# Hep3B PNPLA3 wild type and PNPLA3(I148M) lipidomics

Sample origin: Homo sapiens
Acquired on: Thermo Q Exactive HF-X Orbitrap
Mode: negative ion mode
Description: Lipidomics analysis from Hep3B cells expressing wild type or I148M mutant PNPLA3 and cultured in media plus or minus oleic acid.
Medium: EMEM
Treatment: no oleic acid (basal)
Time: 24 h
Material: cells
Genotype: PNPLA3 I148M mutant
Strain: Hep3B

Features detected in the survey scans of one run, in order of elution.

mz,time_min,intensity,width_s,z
839.618,9.70,6.8e4,26,-
229.144,9.70,5.7e4,21,-
214.413,9.71,2.0e5,16,-
987.476,9.71,1.1e5,5,-
1595.014,9.71,1.1e5,4,1
1587.045,9.71,9.7e4,7,1
210.884,9.71,8.5e4,19,-
214.385,9.71,7.6e4,5,-
214.380,9.71,7.3e4,4,-
728.604,9.71,6.6e4,26,-
993.493,9.73,1.9e5,6,1
794.555,9.73,1.5e5,10,-
1225.742,9.73,1.4e5,14,1
1339.735,9.73,1.4e5,8,1
573.416,9.73,1.2e5,8,-
764.606,9.73,7.4e4,17,-
744.595,9.73,7.1e4,21,-
736.126,9.73,7.0e4,5,-
474.286,9.73,5.3e4,13,-
242.176,9.73,4.1e4,32,-
866.450,9.74,1.2e5,10,-
872.467,9.74,1.1e5,12,-
681.615,9.74,1.0e5,8,-
294.179,9.74,8.2e4,14,-
755.468,9.74,7.1e4,4,-
1466.022,9.74,7.0e4,11,-
765.576,9.74,4.7e4,8,-
329.233,9.74,4.6e4,12,-
847.548,9.74,4.6e4,17,-
243.160,9.76,4.4e4,11,-
673.528,9.77,3.6e5,13,1
831.647,9.77,8.7e4,13,-
221.154,9.77,8.5e4,26,-
891.240,9.77,8.3e4,6,-
1614.064,9.77,7.9e4,6,-
482.335,9.77,6.6e4,15,-
827.510,9.77,6.0e4,11,-
900.576,9.79,2.7e5,15,1
763.604,9.79,2.4e5,22,-
742.632,9.79,1.3e5,21,1
